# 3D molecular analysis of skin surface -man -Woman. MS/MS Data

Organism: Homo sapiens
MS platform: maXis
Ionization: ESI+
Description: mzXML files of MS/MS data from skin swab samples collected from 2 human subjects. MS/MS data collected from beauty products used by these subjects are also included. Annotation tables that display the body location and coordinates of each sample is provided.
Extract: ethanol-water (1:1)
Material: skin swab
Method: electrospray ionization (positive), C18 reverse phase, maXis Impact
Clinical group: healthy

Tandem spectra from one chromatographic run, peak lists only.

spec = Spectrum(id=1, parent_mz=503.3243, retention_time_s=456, peaks=[(219.104,0.111),(232.128,0.129),(241.150,0.120),(304.762,0.143),(314.748,0.137),(337.213,0.120),(362.145,0.107),(364.413,0.111),(371.238,0.116),(401.264,0.116),(430.667,0.163),(430.740,0.107),(443.277,0.120),(474.116,0.126),(500.153,0.137),(501.373,1.000),(501.578,0.129),(503.319,0.591)])

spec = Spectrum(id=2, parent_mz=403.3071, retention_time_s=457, peaks=[(129.091,0.067),(133.967,0.069),(170.790,0.106),(171.138,1.000),(172.141,0.073),(199.161,0.074),(217.032,0.083),(278.207,0.081),(335.255,0.147),(340.191,0.073),(342.232,0.076),(347.257,0.092),(363.297,0.058),(365.196,0.078),(384.316,0.067),(399.321,0.067),(401.288,0.071),(401.320,0.081)])

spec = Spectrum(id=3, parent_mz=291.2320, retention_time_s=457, peaks=[(116.105,0.281),(118.039,0.294),(146.115,0.301),(151.144,0.158),(160.132,1.000),(161.135,0.274),(181.087,0.144),(188.235,0.068),(203.102,0.479),(215.113,0.226),(273.219,0.267),(285.266,0.363),(285.945,0.041),(291.233,0.281)])

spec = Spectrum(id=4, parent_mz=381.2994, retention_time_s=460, peaks=[(95.080,0.635),(98.973,0.554),(102.949,0.473),(102.985,0.608),(184.037,0.473),(220.204,0.486),(227.040,0.784),(278.257,0.676),(313.204,0.514),(315.245,0.865),(319.198,0.514),(335.291,0.703),(339.170,0.649),(340.158,0.460),(341.204,0.473),(341.333,0.473),(379.251,0.446),(379.282,1.000)])

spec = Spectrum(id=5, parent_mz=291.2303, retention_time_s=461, peaks=[(118.024,0.337),(160.130,1.000),(161.049,0.389),(161.130,0.547),(186.878,0.053),(219.879,0.337),(222.276,0.347),(273.210,0.495),(289.154,0.505)])

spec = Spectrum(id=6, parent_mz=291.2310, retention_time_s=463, peaks=[(96.992,0.333),(127.098,0.448),(150.033,0.621),(153.808,0.230),(154.844,0.345),(160.133,1.000),(162.066,0.414),(203.178,0.437),(218.927,0.356),(223.132,0.517),(255.175,0.356),(269.143,0.414),(271.230,0.391),(273.010,0.322),(289.124,0.391),(289.155,0.471)])

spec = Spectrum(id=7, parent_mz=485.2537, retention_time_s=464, peaks=[(123.084,0.239),(207.135,0.184),(281.173,0.204),(295.220,0.169),(315.185,0.173),(322.267,0.188),(345.254,0.165),(360.208,0.180),(360.253,0.161),(380.334,0.173),(381.301,0.165),(415.164,0.169),(482.306,0.188),(482.787,0.208),(483.264,0.169),(483.363,0.282),(483.423,0.357),(485.252,1.000)])

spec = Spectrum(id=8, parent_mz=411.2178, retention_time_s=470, peaks=[(96.088,0.061),(120.087,0.079),(158.108,0.064),(230.200,0.083),(243.107,0.097),(258.188,0.070),(267.171,0.065),(274.762,0.064),(296.202,0.077),(346.986,0.079),(348.296,0.075),(352.289,0.065),(369.238,0.141),(370.107,0.061),(370.237,0.087),(373.199,0.064),(409.296,0.098),(411.216,1.000)])

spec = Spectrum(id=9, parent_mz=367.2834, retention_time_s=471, peaks=[(119.086,0.291),(147.107,0.209),(209.113,0.179),(215.189,0.214),(243.048,0.311),(243.076,0.265),(301.211,0.179),(311.241,0.184),(313.108,0.209),(321.014,0.250),(325.217,0.204),(330.740,0.311),(363.251,0.316),(365.055,0.194),(365.131,0.566),(365.293,0.224),(365.363,0.224),(367.282,1.000)])

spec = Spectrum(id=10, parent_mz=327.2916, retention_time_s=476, peaks=[(115.059,0.394),(115.074,0.371),(135.114,1.000),(137.127,0.379),(149.135,0.356),(175.146,0.386),(213.176,0.341),(218.183,0.364),(247.241,0.447),(248.244,0.818),(253.249,0.523),(265.253,0.515),(266.251,0.386),(269.241,0.386),(279.250,0.409),(281.244,0.719),(309.277,0.439),(311.296,0.469)])

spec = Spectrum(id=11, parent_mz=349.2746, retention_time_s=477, peaks=[(99.890,0.022),(124.018,0.022),(143.971,0.027),(148.843,0.017),(183.209,0.017),(195.009,0.018),(224.788,0.023),(226.010,0.017),(259.075,0.025),(259.126,0.017),(286.265,0.025),(306.254,0.029),(318.906,0.018),(337.363,0.028),(345.849,0.025),(347.182,0.016),(347.257,0.055),(349.272,1.000)])

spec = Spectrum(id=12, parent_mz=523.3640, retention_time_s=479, peaks=[(116.060,0.165),(127.140,0.165),(132.114,0.229),(135.082,0.207),(173.076,0.158),(242.118,0.150),(262.156,0.165),(309.299,0.199),(351.905,0.169),(358.167,0.203),(366.086,0.143),(417.064,0.150),(424.449,0.177),(464.089,0.147),(520.273,0.165),(520.319,0.188),(521.356,0.428),(523.362,1.000)])

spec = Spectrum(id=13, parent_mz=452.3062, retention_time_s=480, peaks=[(137.132,0.592),(147.122,0.654),(161.029,0.556),(280.826,0.642),(286.737,0.568),(295.193,0.617),(296.199,1.000),(314.730,0.556),(339.223,0.556),(367.226,0.592),(371.268,0.605),(393.209,0.704),(393.310,0.630),(407.290,0.556),(413.246,0.568),(449.196,0.704),(449.838,0.827),(450.291,0.580)])

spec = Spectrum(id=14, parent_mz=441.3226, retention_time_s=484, peaks=[(103.890,0.104),(135.121,0.170),(186.136,0.110),(227.017,0.107),(293.169,0.113),(327.224,0.148),(340.313,0.107),(358.868,0.141),(362.751,0.107),(375.240,0.151),(382.189,0.129),(405.273,0.192),(408.786,0.141),(414.265,0.116),(423.748,0.154),(439.287,0.176),(439.330,0.239),(441.318,1.000)])

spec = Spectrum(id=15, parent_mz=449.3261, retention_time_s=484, peaks=[(177.090,0.362),(243.011,0.423),(309.162,0.431),(349.267,0.331),(354.287,0.331),(357.230,0.300),(368.253,0.277),(368.708,0.308),(373.350,0.323),(381.301,0.961),(383.368,0.308),(409.245,0.369),(410.345,0.400),(411.204,0.369),(433.377,0.331),(447.295,0.300),(447.400,0.446),(449.320,1.000)])

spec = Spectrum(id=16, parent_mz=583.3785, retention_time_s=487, peaks=[(102.062,0.308),(166.015,0.322),(239.179,0.507),(241.069,0.308),(247.088,0.349),(275.115,0.363),(275.175,0.336),(280.166,0.356),(315.226,0.911),(316.731,0.397),(335.789,0.322),(444.383,0.329),(472.972,0.356),(506.349,0.322),(529.337,0.370),(580.360,0.548),(581.388,0.767),(583.371,1.000)])

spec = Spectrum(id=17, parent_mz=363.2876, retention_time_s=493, peaks=[(130.996,0.209),(255.220,0.142),(309.677,0.166),(316.275,0.190),(360.321,0.158),(361.153,0.194),(361.266,0.130),(361.331,0.123),(361.368,0.174),(363.287,1.000)])

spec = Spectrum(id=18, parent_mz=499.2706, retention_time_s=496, peaks=[(124.078,0.098),(142.939,0.096),(188.101,0.101),(221.136,0.106),(325.182,0.139),(335.782,0.089),(342.287,0.151),(362.159,0.117),(362.732,0.103),(368.126,0.101),(387.921,0.091),(417.044,0.098),(495.858,0.115),(496.230,0.091),(496.310,0.115),(497.237,0.175),(497.353,0.151),(499.270,1.000)])

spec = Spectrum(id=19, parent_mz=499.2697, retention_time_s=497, peaks=[(142.939,0.070),(176.063,0.093),(184.889,0.076),(244.054,0.129),(296.788,0.078),(314.875,0.085),(336.253,0.095),(336.782,0.072),(383.395,0.082),(387.255,0.068),(409.268,0.068),(495.831,0.080),(496.332,0.114),(497.193,0.070),(497.312,0.078),(497.364,0.078),(497.743,0.076),(499.267,1.000)])

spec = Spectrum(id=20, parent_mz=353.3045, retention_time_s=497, peaks=[(129.071,0.067),(135.116,0.058),(151.149,0.075),(152.945,0.079),(157.126,0.060),(167.137,0.070),(184.883,0.072),(251.277,0.072),(291.223,0.060),(307.262,0.081),(312.284,0.065),(313.287,0.101),(331.291,0.075),(331.340,0.060),(332.276,0.060),(341.849,0.067),(351.289,0.060),(353.303,1.000)])

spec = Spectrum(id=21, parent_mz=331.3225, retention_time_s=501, peaks=[(113.105,0.755),(134.098,0.604),(157.104,1.000),(163.148,0.623),(169.104,0.868),(187.112,0.925),(203.130,0.680),(227.178,0.868),(233.151,0.774),(239.244,0.604),(247.158,0.925),(257.138,0.906),(259.037,0.755),(266.216,0.717),(289.155,0.887),(312.798,0.680),(329.082,0.641),(329.156,0.717)])

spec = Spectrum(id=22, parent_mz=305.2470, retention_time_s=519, peaks=[(91.052,0.943),(212.239,0.736),(231.083,0.528),(234.898,0.981),(287.087,0.717),(303.102,1.000),(305.246,0.736)])

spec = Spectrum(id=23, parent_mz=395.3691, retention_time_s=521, peaks=[(82.054,0.285),(118.990,0.382),(131.084,0.224),(148.121,0.309),(149.023,0.218),(176.156,0.309),(182.125,0.212),(227.178,0.224),(255.207,0.267),(256.956,0.230),(260.985,0.291),(305.258,0.242),(311.153,0.255),(315.204,0.297),(317.323,0.242),(393.208,1.000),(393.299,0.630),(395.364,0.915)])

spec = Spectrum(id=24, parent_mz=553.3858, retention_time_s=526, peaks=[(135.002,0.217),(221.997,0.143),(283.259,0.136),(287.120,0.147),(299.169,0.143),(299.923,0.206),(315.013,0.143),(376.126,0.143),(395.297,0.154),(516.403,0.147),(516.538,0.199),(520.894,0.252),(532.349,0.157),(546.037,0.143),(551.345,0.416),(551.401,0.161),(551.630,0.147),(553.379,1.000)])

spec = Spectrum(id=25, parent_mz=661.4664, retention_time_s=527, peaks=[(134.998,0.309),(315.164,0.353),(333.219,0.331),(451.226,0.338),(463.338,0.273),(488.901,0.388),(492.945,0.259),(523.473,0.266),(525.278,0.309),(544.815,0.295),(553.414,0.281),(573.353,0.266),(577.000,0.345),(616.397,0.273),(626.912,0.302),(658.571,0.266),(659.509,0.928),(661.465,1.000)])

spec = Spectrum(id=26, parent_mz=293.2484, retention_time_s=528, peaks=[(116.107,0.159),(125.153,0.172),(157.176,0.126),(158.113,0.139),(158.964,0.126),(160.131,1.000),(161.141,0.256),(162.135,0.181),(262.214,0.142),(273.220,0.139),(291.195,0.139)])

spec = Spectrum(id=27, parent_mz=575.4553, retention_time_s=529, peaks=[(107.970,0.404),(143.931,0.351),(151.151,0.412),(155.171,0.360),(164.919,0.412),(187.099,0.395),(253.113,0.377),(255.274,0.360),(267.832,0.351),(292.967,0.438),(309.179,0.474),(315.005,0.544),(441.092,0.395),(481.188,0.368),(520.432,0.395),(572.449,0.386),(573.311,0.553),(573.399,1.000)])

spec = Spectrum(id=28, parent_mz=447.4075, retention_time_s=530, peaks=[(98.100,0.249),(127.147,0.286),(134.094,0.275),(135.012,0.354),(141.162,0.228),(155.186,0.275),(174.097,0.233),(175.133,0.460),(195.204,0.259),(197.230,0.228),(198.219,0.233),(255.267,1.000),(256.261,0.333),(313.312,0.815),(314.323,0.402),(378.990,0.238),(390.360,0.238),(447.405,0.683)])

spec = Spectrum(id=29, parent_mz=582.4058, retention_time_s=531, peaks=[(160.117,0.160),(253.224,0.179),(277.110,0.175),(287.148,0.160),(301.291,0.160),(327.217,0.172),(348.992,0.153),(363.271,0.198),(378.347,0.235),(535.054,0.149),(543.141,0.179),(558.320,0.216),(572.412,0.164),(579.368,0.153),(579.917,0.202),(580.370,0.526),(580.873,0.410),(582.401,1.000)])

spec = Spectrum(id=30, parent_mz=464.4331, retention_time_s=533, peaks=[(135.003,0.179),(184.883,0.179),(197.222,0.204),(199.988,0.244),(219.959,0.179),(228.925,0.219),(254.242,0.214),(255.261,0.274),(255.287,0.264),(256.275,0.363),(270.981,0.179),(308.963,0.274),(313.307,0.199),(328.968,0.224),(429.392,0.194),(447.402,1.000),(448.403,0.383),(451.274,0.204)])

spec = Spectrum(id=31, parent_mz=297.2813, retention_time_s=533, peaks=[(95.086,0.345),(97.109,0.372),(109.100,0.372),(111.120,0.319),(129.986,0.593),(135.119,0.327),(139.111,0.389),(154.132,0.434),(155.141,0.398),(183.132,0.345),(186.894,0.372),(195.168,0.451),(200.168,0.354),(226.953,0.345),(233.224,1.000),(251.237,0.682),(295.157,0.416),(297.282,0.593)])

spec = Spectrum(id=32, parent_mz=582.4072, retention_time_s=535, peaks=[(173.074,0.078),(211.202,0.073),(370.781,0.098),(389.027,0.082),(432.859,0.072),(461.238,0.117),(513.621,0.088),(518.990,0.078),(525.352,0.072),(554.225,0.105),(555.411,0.078),(566.500,0.088),(571.416,0.100),(579.372,0.095),(579.490,0.083),(579.925,0.083),(580.493,0.190),(582.399,1.000)])

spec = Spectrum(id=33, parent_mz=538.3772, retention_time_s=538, peaks=[(145.908,0.122),(155.065,0.146),(243.175,0.131),(287.806,0.131),(338.036,0.105),(359.038,0.137),(367.962,0.125),(406.951,0.201),(423.273,0.160),(425.064,0.117),(458.950,0.131),(509.058,0.143),(522.487,0.192),(531.372,0.131),(535.321,0.114),(535.454,0.143),(536.274,0.117),(538.374,1.000)])

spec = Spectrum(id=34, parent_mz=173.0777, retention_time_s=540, peaks=[(77.446,0.068),(106.062,0.102),(119.797,0.107),(124.762,0.111),(137.668,0.020),(158.436,0.102),(168.470,0.096),(173.078,1.000)])

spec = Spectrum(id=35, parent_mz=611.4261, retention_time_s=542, peaks=[(135.005,0.107),(235.133,0.089),(270.979,0.156),(272.228,0.099),(284.265,0.127),(296.909,0.091),(300.051,0.103),(331.163,0.091),(474.941,0.188),(503.376,0.091),(510.433,0.091),(559.368,0.105),(608.371,0.093),(608.943,0.109),(609.444,0.105),(609.496,0.095),(609.889,0.182),(611.427,1.000)])

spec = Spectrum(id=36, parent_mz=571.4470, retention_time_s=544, peaks=[(152.973,0.331),(257.246,0.288),(275.264,0.273),(285.284,1.000),(286.289,0.410),(291.233,0.288),(308.991,0.302),(317.172,0.468),(443.340,0.245),(476.833,0.439),(484.359,0.252),(507.183,0.273),(520.991,0.432),(528.239,0.259),(543.372,0.353),(569.308,0.597),(569.361,0.273),(569.446,0.446)])

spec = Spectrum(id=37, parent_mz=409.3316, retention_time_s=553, peaks=[(135.000,0.053),(222.113,0.062),(236.934,0.048),(256.905,0.053),(264.249,0.037),(270.982,0.066),(296.898,0.034),(310.181,0.042),(325.900,0.058),(335.290,0.046),(350.003,0.042),(356.955,0.050),(371.160,0.053),(373.207,0.034),(406.937,0.069),(407.194,0.050),(407.318,0.041),(409.331,1.000)])

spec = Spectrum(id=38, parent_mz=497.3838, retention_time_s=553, peaks=[(177.108,0.297),(216.927,0.312),(226.958,0.297),(297.907,0.398),(409.148,0.328),(409.325,0.297),(429.334,0.273),(433.103,0.312),(441.795,0.289),(453.174,0.336),(494.025,0.320),(494.259,0.383),(494.299,0.266),(494.362,0.469),(494.839,0.422),(495.242,0.297),(495.297,0.633),(497.381,1.000)])

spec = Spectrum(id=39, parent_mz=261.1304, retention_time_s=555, peaks=[(88.091,0.084),(170.112,0.098),(175.035,0.072),(230.170,0.084),(243.026,0.012),(258.947,0.051),(259.075,0.219),(259.117,0.262),(261.131,1.000)])

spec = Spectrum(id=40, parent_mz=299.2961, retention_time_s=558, peaks=[(135.119,0.652),(141.127,0.457),(153.017,0.391),(182.123,0.370),(215.201,0.837),(227.091,0.370),(235.240,0.435),(235.927,0.402),(236.252,0.293),(271.266,1.000),(272.267,0.326),(297.204,0.446)])

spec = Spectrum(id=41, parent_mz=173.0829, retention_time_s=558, peaks=[(128.947,0.395),(140.098,0.628),(146.102,1.000),(151.174,0.884),(158.978,0.442)])

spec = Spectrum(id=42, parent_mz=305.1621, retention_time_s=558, peaks=[(188.071,0.035),(216.194,0.191),(249.145,0.225),(268.047,0.075),(281.053,0.260),(303.104,0.543),(303.152,0.225),(305.159,1.000)])

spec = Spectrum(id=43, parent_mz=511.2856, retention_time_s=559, peaks=[(88.067,0.069),(142.899,0.072),(142.937,0.865),(143.065,0.057),(144.937,0.079),(207.137,0.068),(231.097,0.048),(309.991,0.057),(328.228,0.051),(357.154,0.055),(477.261,0.066),(487.670,0.059),(488.809,0.046),(493.396,0.056),(508.401,0.053),(509.377,1.000),(509.434,0.079),(511.287,0.168)])

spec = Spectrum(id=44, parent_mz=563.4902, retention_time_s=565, peaks=[(117.085,0.319),(118.095,0.271),(127.033,0.340),(127.149,0.451),(141.163,0.326),(164.919,0.285),(233.175,0.312),(255.271,0.583),(294.001,0.292),(314.308,0.361),(327.195,0.333),(330.298,0.333),(529.328,0.333),(545.350,0.326),(553.355,0.375),(560.381,0.521),(561.253,0.319),(561.410,1.000)])

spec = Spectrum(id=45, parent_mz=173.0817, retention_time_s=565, peaks=[(100.858,0.084),(123.040,0.020),(131.936,0.075),(158.095,0.053),(160.101,0.077),(163.807,0.065),(165.009,0.051),(173.079,1.000)])

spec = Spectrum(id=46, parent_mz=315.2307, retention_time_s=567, peaks=[(170.187,0.226),(237.820,0.097),(247.032,0.564),(250.085,1.000),(268.262,0.564),(277.046,0.677),(289.933,0.290),(298.973,0.516),(313.129,0.741),(313.181,0.242),(313.216,0.887),(313.312,0.500)])

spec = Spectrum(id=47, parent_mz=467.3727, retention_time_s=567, peaks=[(242.955,0.046),(265.962,0.065),(295.877,0.053),(314.846,0.020),(332.101,0.063),(354.005,0.042),(387.968,0.054),(397.278,0.050),(427.278,0.033),(441.296,0.033),(462.897,0.025),(464.200,0.046),(464.290,0.082),(465.177,0.045),(465.251,0.043),(465.320,0.047),(465.371,0.125),(467.370,1.000)])

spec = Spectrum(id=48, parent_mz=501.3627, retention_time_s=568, peaks=[(167.142,0.201),(226.938,0.177),(249.186,0.258),(270.251,0.215),(271.243,0.215),(294.939,0.187),(298.264,0.206),(309.137,0.172),(349.214,0.187),(362.928,0.187),(430.906,0.187),(435.217,0.172),(457.339,0.158),(458.949,0.158),(468.076,0.191),(499.360,0.344),(499.422,0.177),(501.356,1.000)])

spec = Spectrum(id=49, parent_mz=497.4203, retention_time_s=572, peaks=[(158.018,0.100),(173.087,0.106),(226.955,0.306),(227.277,0.051),(271.142,0.123),(294.940,0.131),(365.078,0.154),(405.056,0.083),(423.167,0.069),(427.238,0.191),(438.279,0.109),(458.387,0.157),(494.224,0.109),(495.242,0.111),(495.313,0.106),(495.353,0.091),(495.424,0.134),(497.422,1.000)])

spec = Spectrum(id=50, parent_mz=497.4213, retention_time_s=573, peaks=[(158.965,0.169),(166.094,0.194),(226.947,0.473),(286.985,0.139),(373.006,0.160),(432.357,0.160),(454.178,0.122),(458.932,0.198),(458.983,0.148),(463.274,0.169),(483.079,0.135),(487.666,0.215),(490.729,0.143),(495.219,0.156),(495.278,0.181),(495.330,0.139),(495.387,0.156),(497.419,1.000)])

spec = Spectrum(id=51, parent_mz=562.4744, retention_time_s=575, peaks=[(135.000,0.822),(220.937,0.714),(261.138,0.643),(274.112,0.786),(305.856,0.965),(313.311,0.733),(373.210,0.661),(424.956,0.697),(427.940,0.786),(470.869,0.643),(529.336,0.965),(545.451,0.911),(545.488,1.000),(549.745,0.714),(559.432,0.733),(559.851,0.697),(560.256,0.786),(560.892,0.768)])

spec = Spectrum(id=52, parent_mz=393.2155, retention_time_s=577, peaks=[(130.157,0.722),(135.003,0.787),(138.913,0.492),(251.238,1.000),(257.098,0.557),(260.194,0.557),(390.830,0.180),(391.121,0.557),(391.187,0.688),(391.213,0.672)])

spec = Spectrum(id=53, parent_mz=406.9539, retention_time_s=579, peaks=[(121.101,0.282),(132.989,0.380),(135.000,0.507),(200.035,0.211),(226.953,0.239),(228.007,0.260),(268.964,0.352),(270.975,1.000),(271.988,0.282),(338.958,0.190),(386.996,0.253),(391.197,0.275),(404.242,0.239),(405.139,0.500),(405.174,0.246),(405.235,0.190),(405.275,0.317),(405.286,0.303)])

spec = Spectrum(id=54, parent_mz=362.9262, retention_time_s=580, peaks=[(94.066,0.363),(124.873,0.253),(153.877,0.185),(187.044,0.329),(188.932,0.267),(226.022,0.178),(226.952,1.000),(228.961,0.336),(229.066,0.240),(294.940,0.199),(298.024,0.267),(305.165,0.253),(333.013,0.185),(337.052,0.253),(361.150,0.918),(361.218,0.178),(361.266,0.178),(361.315,0.294)])

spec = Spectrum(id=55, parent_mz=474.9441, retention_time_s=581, peaks=[(93.983,0.336),(107.073,0.310),(135.000,0.336),(160.974,0.372),(181.090,0.434),(226.945,0.381),(256.031,0.389),(270.972,0.743),(306.052,0.381),(338.933,0.389),(406.953,0.336),(407.166,0.336),(409.220,0.425),(409.913,0.381),(443.243,0.327),(472.343,0.620),(473.245,0.425),(473.344,1.000)])

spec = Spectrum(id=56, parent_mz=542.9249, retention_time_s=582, peaks=[(135.004,0.641),(142.933,0.446),(202.989,0.957),(250.257,1.000),(269.987,0.424),(270.980,0.815),(329.243,0.424),(338.967,0.489),(402.402,0.587),(406.959,0.717),(412.812,0.663),(474.942,0.685),(505.518,0.479),(507.812,0.674),(522.499,0.870),(523.482,0.489),(540.332,0.489),(541.347,0.468)])

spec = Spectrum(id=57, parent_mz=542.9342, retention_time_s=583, peaks=[(135.000,0.345),(215.052,0.242),(217.100,0.291),(250.250,0.297),(251.268,0.242),(270.977,1.000),(314.992,0.273),(336.935,0.249),(404.909,0.309),(406.953,0.236),(408.955,0.285),(410.926,0.230),(495.970,0.249),(512.424,0.315),(523.275,0.242),(540.352,0.267),(540.385,0.230),(541.241,0.230)])

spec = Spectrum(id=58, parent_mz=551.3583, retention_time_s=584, peaks=[(135.002,0.254),(142.939,0.859),(249.045,0.237),(262.944,0.203),(279.883,0.237),(279.997,0.198),(281.978,0.192),(309.986,0.186),(330.194,0.277),(338.022,0.232),(481.255,0.181),(511.279,0.717),(512.288,0.672),(513.286,0.192),(544.933,0.175),(547.929,0.232),(549.218,0.249),(551.353,1.000)])

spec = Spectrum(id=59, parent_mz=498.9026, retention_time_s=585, peaks=[(181.972,0.510),(217.109,0.323),(226.949,1.000),(227.952,0.471),(297.908,0.422),(351.166,0.529),(362.918,0.706),(362.942,0.304),(404.772,0.461),(412.149,0.451),(432.454,0.333),(433.211,0.480),(463.297,0.490),(485.437,0.569),(496.292,0.422),(497.246,0.402),(497.277,0.373),(497.391,0.382)])

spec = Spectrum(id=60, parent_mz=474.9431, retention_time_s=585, peaks=[(206.102,0.323),(270.976,0.957),(271.011,0.183),(271.126,0.177),(299.111,0.226),(343.216,0.204),(395.223,0.210),(410.901,0.220),(415.270,0.188),(436.831,0.183),(441.774,0.285),(455.007,0.237),(472.254,0.177),(472.302,0.172),(473.198,0.194),(473.259,0.258),(473.340,1.000),(473.436,0.145)])

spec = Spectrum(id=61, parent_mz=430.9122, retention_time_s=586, peaks=[(158.963,0.257),(162.053,0.240),(169.049,0.268),(226.951,1.000),(273.105,0.268),(294.940,0.219),(296.994,0.268),(313.992,0.229),(317.011,0.213),(363.228,0.175),(365.105,0.180),(380.214,0.273),(428.246,0.191),(428.315,0.175),(428.361,0.268),(428.394,0.229),(429.164,0.186),(429.227,0.180)])

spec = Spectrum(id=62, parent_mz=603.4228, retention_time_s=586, peaks=[(135.001,0.186),(183.099,0.195),(195.922,0.212),(242.007,0.216),(256.302,0.264),(266.820,0.238),(270.978,0.190),(311.283,0.182),(334.110,0.203),(352.203,0.186),(361.660,0.199),(469.937,0.186),(490.920,0.186),(533.464,0.268),(583.391,0.186),(599.484,0.221),(600.501,0.195),(603.421,1.000)])

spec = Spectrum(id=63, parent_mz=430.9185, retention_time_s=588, peaks=[(156.067,0.203),(158.957,0.184),(217.111,0.184),(226.951,1.000),(228.958,0.234),(282.951,0.203),(294.933,0.165),(332.744,0.329),(362.933,0.171),(363.942,0.196),(365.013,0.152),(415.261,0.209),(416.268,0.127),(428.242,0.386),(428.320,0.253),(428.708,0.196),(429.261,0.228),(429.325,0.424)])

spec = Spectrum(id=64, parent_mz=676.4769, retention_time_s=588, peaks=[(137.827,0.441),(192.779,0.441),(247.834,0.598),(270.975,0.764),(296.943,0.378),(407.162,0.409),(474.952,0.772),(576.007,0.535),(589.986,0.394),(639.383,0.441),(640.425,0.370),(649.112,0.488),(656.056,0.417),(674.377,0.378),(674.671,0.417),(674.914,0.433),(674.951,0.449),(676.470,1.000)])

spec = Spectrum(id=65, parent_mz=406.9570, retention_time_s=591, peaks=[(135.003,0.495),(137.010,0.443),(148.074,0.351),(171.897,0.619),(184.064,0.505),(201.025,0.392),(202.993,0.340),(206.894,0.330),(269.862,0.381),(270.976,0.752),(271.971,0.598),(316.897,0.289),(338.966,0.371),(350.189,0.330),(368.389,0.464),(405.091,0.423),(405.174,1.000),(405.219,0.320)])

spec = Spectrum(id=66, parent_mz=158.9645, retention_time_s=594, peaks=[(100.979,0.733),(125.124,1.000),(146.086,0.867)])

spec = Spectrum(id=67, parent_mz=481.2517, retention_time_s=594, peaks=[(135.118,0.428),(236.156,0.623),(259.918,0.545),(276.884,0.454),(280.976,0.441),(316.009,0.532),(345.013,0.415),(348.025,0.519),(374.226,0.545),(396.129,0.506),(415.273,0.389),(434.197,0.519),(446.311,0.571),(462.281,0.402),(469.369,0.584),(474.804,0.558),(479.241,1.000),(479.334,0.558)])

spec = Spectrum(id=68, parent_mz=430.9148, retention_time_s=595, peaks=[(158.961,0.218),(200.128,0.154),(201.180,0.143),(225.280,0.038),(226.950,1.000),(227.178,0.065),(227.244,0.041),(252.872,0.157),(256.994,0.133),(294.942,0.140),(303.092,0.116),(345.142,0.116),(362.924,0.096),(363.930,0.096),(371.164,0.113),(415.216,0.102),(428.365,0.109),(429.308,0.154)])

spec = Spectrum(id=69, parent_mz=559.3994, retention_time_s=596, peaks=[(135.010,0.352),(184.881,0.264),(287.965,0.233),(289.002,0.233),(314.991,0.233),(353.284,0.314),(354.901,0.239),(355.070,0.264),(420.892,0.308),(423.924,0.371),(425.906,0.245),(430.902,0.258),(557.228,0.302),(557.327,0.258),(557.392,0.289),(557.400,0.251),(557.432,0.258),(559.395,1.000)])

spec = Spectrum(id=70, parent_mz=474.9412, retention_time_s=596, peaks=[(86.874,0.187),(135.003,0.544),(162.939,0.223),(207.026,0.264),(226.959,0.238),(251.747,0.275),(270.978,1.000),(271.978,0.207),(338.952,0.202),(341.197,0.202),(406.142,0.202),(406.952,0.383),(439.188,0.264),(472.333,0.254),(473.265,0.187),(473.347,0.254),(473.359,0.311),(474.946,0.244)])

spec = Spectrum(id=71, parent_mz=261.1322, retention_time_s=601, peaks=[(221.153,0.305),(261.130,1.000)])

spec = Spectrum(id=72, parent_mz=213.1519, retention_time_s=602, peaks=[(162.970,0.481),(171.090,1.000),(172.104,0.407)])

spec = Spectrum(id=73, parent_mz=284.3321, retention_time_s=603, peaks=[(106.046,0.087),(125.046,0.104),(184.881,0.097),(185.143,0.111),(188.927,0.094),(191.989,0.107),(195.079,0.090),(195.174,0.085),(208.964,0.116),(216.936,0.094),(225.843,0.012),(241.005,0.087),(247.233,0.082),(257.138,0.104),(259.018,0.097),(266.207,0.128),(279.214,0.075),(284.332,1.000)])

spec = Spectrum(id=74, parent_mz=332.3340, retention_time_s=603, peaks=[(119.088,0.300),(147.086,0.222),(152.063,0.267),(175.114,0.156),(240.258,0.039),(262.066,0.167),(275.257,0.217),(284.215,0.161),(286.979,0.128),(332.332,1.000)])
